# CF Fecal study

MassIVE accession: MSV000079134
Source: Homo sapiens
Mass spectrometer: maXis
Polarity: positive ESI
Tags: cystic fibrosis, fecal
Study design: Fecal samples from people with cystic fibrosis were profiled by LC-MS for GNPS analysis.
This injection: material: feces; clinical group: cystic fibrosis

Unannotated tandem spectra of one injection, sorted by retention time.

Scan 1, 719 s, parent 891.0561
133.081 → 100 | 144.072 → 53 | 149.091 → 64 | 166.084 → 36 | 177.106 → 59 | 513.376 → 44 | 557.400 → 95 | 558.404 → 28 | 678.350 → 26 | 891.058 → 64

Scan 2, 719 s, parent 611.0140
133.081 → 29 | 144.071 → 36 | 146.063 → 24 | 149.092 → 28 | 166.082 → 31 | 249.102 → 50 | 293.127 → 30 | 513.376 → 30 | 609.368 → 24 | 611.010 → 100

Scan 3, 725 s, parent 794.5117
133.086 → 24 | 149.096 → 30 | 166.089 → 12 | 177.111 → 16 | 293.138 → 14 | 513.392 → 17 | 557.419 → 28 | 579.328 → 15 | 792.013 → 100 | 792.514 → 84

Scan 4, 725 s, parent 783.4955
133.086 → 42 | 144.076 → 35 | 149.095 → 69 | 177.111 → 42 | 513.393 → 60 | 557.419 → 60 | 568.306 → 43 | 781.020 → 35 | 781.521 → 28 | 783.497 → 100

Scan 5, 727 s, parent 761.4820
133.085 → 93 | 144.077 → 41 | 149.095 → 100 | 177.112 → 53 | 513.393 → 76 | 546.292 → 53 | 557.420 → 73 | 558.421 → 46 | 759.006 → 36 | 761.484 → 91

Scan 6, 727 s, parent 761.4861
133.086 → 65 | 144.077 → 34 | 149.096 → 95 | 177.113 → 59 | 513.393 → 80 | 546.294 → 55 | 557.421 → 74 | 759.007 → 45 | 759.510 → 43 | 761.485 → 100

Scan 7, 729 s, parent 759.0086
133.086 → 74 | 144.076 → 36 | 149.096 → 100 | 177.112 → 48 | 293.138 → 32 | 513.393 → 74 | 543.815 → 31 | 546.295 → 51 | 557.420 → 72 | 759.007 → 48

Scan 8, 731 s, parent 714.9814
133.085 → 54 | 144.076 → 31 | 149.096 → 97 | 177.112 → 40 | 249.112 → 44 | 293.138 → 45 | 502.268 → 64 | 513.394 → 100 | 557.419 → 65 | 714.981 → 38

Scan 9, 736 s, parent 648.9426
133.085 → 41 | 149.096 → 82 | 177.111 → 33 | 249.112 → 60 | 254.142 → 39 | 293.139 → 63 | 436.228 → 31 | 513.394 → 100 | 514.396 → 29 | 557.419 → 34

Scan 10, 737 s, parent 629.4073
133.085 → 51 | 149.096 → 96 | 177.112 → 32 | 232.131 → 31 | 249.112 → 62 | 254.142 → 30 | 276.156 → 33 | 293.139 → 76 | 513.394 → 100 | 514.397 → 29

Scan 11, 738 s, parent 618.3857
149.095 → 10 | 249.112 → 6 | 293.139 → 5 | 474.745 → 4 | 513.394 → 7 | 607.391 → 6 | 607.893 → 8 | 615.907 → 12 | 616.407 → 11 | 618.386 → 100

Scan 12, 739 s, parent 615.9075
133.085 → 28 | 149.096 → 100 | 177.113 → 21 | 249.112 → 54 | 293.138 → 44 | 474.242 → 22 | 513.394 → 41 | 607.394 → 44 | 607.893 → 39 | 615.907 → 99

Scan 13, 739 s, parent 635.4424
133.085 → 50 | 144.077 → 32 | 149.095 → 100 | 177.112 → 26 | 249.113 → 64 | 276.155 → 29 | 293.138 → 55 | 513.394 → 49 | 629.406 → 47 | 629.907 → 27

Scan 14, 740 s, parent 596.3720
232.125 → 19 | 247.239 → 22 | 249.112 → 17 | 265.251 → 19 | 297.278 → 75 | 315.229 → 33 | 369.185 → 15 | 513.390 → 27 | 523.267 → 16 | 596.371 → 100

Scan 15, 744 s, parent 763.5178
101.071 → 100 | 102.072 → 12 | 149.095 → 10 | 184.073 → 9 | 313.275 → 7 | 457.232 → 12 | 495.258 → 8 | 591.491 → 10 | 760.578 → 10 | 763.508 → 14

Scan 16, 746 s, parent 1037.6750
133.086 → 7 | 149.095 → 12 | 233.100 → 6 | 440.402 → 6 | 557.420 → 11 | 558.420 → 9 | 1032.719 → 9 | 1033.729 → 14 | 1034.721 → 6 | 1037.674 → 100

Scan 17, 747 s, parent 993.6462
99.043 → 4 | 145.049 → 4 | 149.098 → 6 | 557.419 → 8 | 558.418 → 5 | 988.683 → 8 | 989.691 → 9 | 990.691 → 12 | 991.709 → 5 | 993.648 → 100

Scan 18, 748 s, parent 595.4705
135.114 → 7 | 163.145 → 6 | 265.252 → 6 | 283.263 → 14 | 284.266 → 7 | 297.279 → 22 | 298.283 → 9 | 299.256 → 8 | 315.227 → 8 | 595.469 → 100

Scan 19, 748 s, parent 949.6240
99.043 → 4 | 145.049 → 5 | 149.095 → 5 | 513.388 → 4 | 557.416 → 6 | 558.426 → 6 | 945.668 → 17 | 946.674 → 6 | 947.675 → 6 | 949.624 → 100

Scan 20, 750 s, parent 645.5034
264.267 → 4 | 630.611 → 4 | 642.500 → 8 | 643.429 → 6 | 643.493 → 100 | 645.500 → 36

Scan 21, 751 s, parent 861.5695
133.088 → 2 | 145.049 → 2 | 149.096 → 2 | 150.096 → 1 | 165.096 → 2 | 558.421 → 2 | 857.620 → 4 | 858.618 → 2 | 859.626 → 2 | 861.570 → 100

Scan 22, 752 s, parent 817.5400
109.101 → 2 | 149.098 → 2 | 264.272 → 3 | 265.274 → 3 | 536.279 → 2 | 634.610 → 2 | 796.665 → 3 | 813.587 → 3 | 814.573 → 2 | 817.544 → 100

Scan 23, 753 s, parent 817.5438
149.095 → 2 | 264.270 → 3 | 535.268 → 4 | 551.242 → 3 | 634.617 → 2 | 796.676 → 3 | 797.671 → 2 | 813.578 → 3 | 814.575 → 3 | 817.545 → 100

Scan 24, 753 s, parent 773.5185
144.077 → 1 | 149.097 → 2 | 249.115 → 1 | 311.252 → 1 | 337.266 → 1 | 339.289 → 1 | 507.221 → 2 | 573.476 → 1 | 769.562 → 1 | 773.518 → 100

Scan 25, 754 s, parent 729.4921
199.090 → 1 | 203.105 → 1 | 313.273 → 1 | 339.267 → 1 | 463.192 → 2 | 464.197 → 1 | 709.514 → 1 | 727.471 → 1 | 727.545 → 5 | 729.493 → 100

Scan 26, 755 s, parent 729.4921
123.123 → 2 | 130.098 → 3 | 184.072 → 2 | 339.289 → 4 | 463.188 → 4 | 471.316 → 3 | 677.556 → 3 | 695.569 → 4 | 727.549 → 16 | 729.493 → 100

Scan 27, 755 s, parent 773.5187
188.103 → 2 | 337.270 → 2 | 507.223 → 2 | 507.288 → 3 | 513.391 → 2 | 685.471 → 2 | 769.978 → 2 | 770.492 → 2 | 770.598 → 2 | 773.519 → 100

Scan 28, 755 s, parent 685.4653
149.096 → 1 | 155.089 → 2 | 177.126 → 2 | 223.068 → 1 | 313.274 → 5 | 314.276 → 1 | 323.256 → 2 | 419.167 → 5 | 619.525 → 8 | 685.466 → 100

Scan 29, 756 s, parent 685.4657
149.093 → 4 | 313.273 → 12 | 314.273 → 2 | 323.255 → 3 | 419.170 → 4 | 420.174 → 3 | 619.524 → 7 | 620.534 → 4 | 669.543 → 3 | 685.465 → 100

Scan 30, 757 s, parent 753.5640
184.073 → 11 | 347.182 → 19 | 471.307 → 14 | 709.378 → 33 | 710.389 → 13 | 711.377 → 28 | 712.388 → 20 | 750.460 → 15 | 750.964 → 28 | 753.566 → 100

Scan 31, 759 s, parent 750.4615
149.093 → 36 | 337.282 → 27 | 339.287 → 57 | 695.553 → 21 | 703.505 → 20 | 709.382 → 100 | 710.384 → 57 | 711.379 → 59 | 712.378 → 66 | 750.462 → 34

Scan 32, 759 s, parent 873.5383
115.076 → 29 | 149.096 → 23 | 201.109 → 20 | 293.138 → 16 | 557.417 → 16 | 870.099 → 20 | 870.597 → 15 | 871.065 → 23 | 871.561 → 36 | 873.541 → 100

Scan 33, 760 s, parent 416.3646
122.073 → 9 | 150.069 → 15 | 151.075 → 95 | 152.079 → 12 | 159.075 → 5 | 165.090 → 5 | 177.091 → 5 | 191.107 → 12 | 205.122 → 6 | 416.364 → 100

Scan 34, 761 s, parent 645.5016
121.021 → 9 | 175.153 → 5 | 297.278 → 11 | 642.481 → 6 | 643.493 → 100 | 645.497 → 28

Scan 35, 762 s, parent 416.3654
123.080 → 4 | 135.081 → 3 | 150.068 → 22 | 151.076 → 91 | 152.080 → 14 | 177.090 → 4 | 191.107 → 16 | 205.121 → 3 | 416.366 → 100

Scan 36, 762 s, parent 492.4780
236.239 → 100 | 237.238 → 71 | 254.245 → 56 | 264.269 → 64 | 492.472 → 93

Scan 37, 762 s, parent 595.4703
135.116 → 16 | 247.240 → 20 | 265.254 → 24 | 283.263 → 44 | 297.279 → 67 | 298.283 → 12 | 303.230 → 29 | 315.230 → 100 | 316.234 → 21 | 595.470 → 72

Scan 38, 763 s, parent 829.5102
115.074 → 31 | 149.096 → 11 | 159.103 → 9 | 247.154 → 10 | 249.108 → 10 | 293.138 → 8 | 825.048 → 9 | 827.034 → 20 | 827.528 → 22 | 829.509 → 100

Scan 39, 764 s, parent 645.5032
297.279 → 6 | 642.468 → 7 | 643.493 → 100 | 645.501 → 34

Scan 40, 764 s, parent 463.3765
319.257 → 3 | 463.377 → 100

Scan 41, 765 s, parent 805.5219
115.075 → 84 | 149.094 → 63 | 177.113 → 28 | 179.097 → 42 | 223.126 → 33 | 249.111 → 31 | 293.138 → 52 | 802.548 → 38 | 803.541 → 41 | 805.526 → 100

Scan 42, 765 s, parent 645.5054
264.184 → 8 | 265.256 → 6 | 351.245 → 4 | 576.510 → 7 | 577.491 → 7 | 629.519 → 4 | 642.479 → 6 | 643.493 → 100 | 645.505 → 47

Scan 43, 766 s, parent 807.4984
115.074 → 29 | 149.096 → 13 | 201.114 → 9 | 249.116 → 9 | 513.391 → 7 | 557.425 → 11 | 805.016 → 21 | 805.134 → 7 | 805.519 → 33 | 807.499 → 100

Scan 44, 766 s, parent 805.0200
115.076 → 100 | 149.095 → 67 | 179.098 → 22 | 223.122 → 22 | 247.095 → 30 | 249.115 → 32 | 293.141 → 41 | 558.421 → 24 | 802.537 → 26 | 805.013 → 59

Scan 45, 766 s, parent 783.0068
115.075 → 55 | 149.095 → 35 | 159.101 → 26 | 201.106 → 38 | 249.114 → 31 | 557.419 → 35 | 780.542 → 30 | 780.632 → 85 | 781.026 → 38 | 783.009 → 100

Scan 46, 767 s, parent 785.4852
115.074 → 17 | 149.098 → 8 | 184.074 → 6 | 249.113 → 6 | 293.139 → 5 | 311.153 → 5 | 557.411 → 7 | 783.007 → 22 | 783.506 → 25 | 785.483 → 100

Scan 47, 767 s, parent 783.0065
115.075 → 100 | 149.095 → 72 | 184.074 → 62 | 247.095 → 30 | 249.113 → 53 | 557.418 → 46 | 780.534 → 39 | 780.628 → 62 | 781.024 → 33 | 783.005 → 93

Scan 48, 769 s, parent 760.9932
115.075 → 100 | 149.095 → 56 | 184.072 → 31 | 249.112 → 50 | 457.237 → 59 | 458.232 → 30 | 578.582 → 31 | 596.593 → 40 | 758.525 → 29 | 760.994 → 100

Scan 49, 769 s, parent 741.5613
115.073 → 12 | 133.105 → 8 | 149.095 → 9 | 306.279 → 100 | 307.281 → 22 | 337.276 → 9 | 738.974 → 10 | 739.490 → 7 | 739.541 → 11 | 741.567 → 47

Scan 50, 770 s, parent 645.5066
351.253 → 6 | 642.484 → 5 | 643.492 → 100 | 645.508 → 78

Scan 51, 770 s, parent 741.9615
115.077 → 36 | 264.266 → 13 | 306.280 → 100 | 307.283 → 17 | 337.269 → 21 | 433.230 → 13 | 738.977 → 18 | 739.476 → 23 | 739.980 → 21 | 741.959 → 88

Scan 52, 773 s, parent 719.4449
115.075 → 21 | 149.097 → 12 | 264.269 → 11 | 306.280 → 34 | 716.495 → 8 | 716.960 → 11 | 717.468 → 13 | 717.522 → 11 | 717.887 → 8 | 719.445 → 100

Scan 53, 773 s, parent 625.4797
233.148 → 6 | 247.127 → 7 | 261.146 → 15 | 275.160 → 7 | 332.228 → 12 | 605.499 → 6 | 622.026 → 5 | 622.491 → 11 | 623.467 → 37 | 625.478 → 100

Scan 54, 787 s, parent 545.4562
297.277 → 4 | 545.457 → 100

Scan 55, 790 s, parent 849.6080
225.042 → 5 | 225.069 → 7 | 271.078 → 100 | 272.079 → 20 | 371.094 → 7 | 523.324 → 5 | 601.513 → 29 | 602.524 → 8 | 603.510 → 7 | 849.610 → 76

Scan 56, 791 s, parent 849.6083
149.095 → 7 | 179.033 → 9 | 199.171 → 5 | 225.072 → 10 | 271.080 → 100 | 272.081 → 25 | 601.521 → 15 | 602.521 → 7 | 603.533 → 6 | 849.606 → 49

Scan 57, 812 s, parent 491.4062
270.316 → 16 | 491.405 → 100

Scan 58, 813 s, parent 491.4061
242.284 → 12 | 270.314 → 16 | 489.805 → 13 | 491.408 → 100

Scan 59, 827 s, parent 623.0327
245.938 → 37 | 290.923 → 32 | 329.962 → 23 | 331.952 → 23 | 413.973 → 46 | 455.985 → 38 | 477.991 → 35 | 540.002 → 70 | 558.017 → 37 | 623.029 → 100

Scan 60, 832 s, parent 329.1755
143.859 → 10 | 172.862 → 24 | 190.872 → 33 | 200.868 → 10 | 208.883 → 41 | 226.893 → 64 | 246.863 → 46 | 264.873 → 73 | 282.883 → 100 | 305.899 → 9
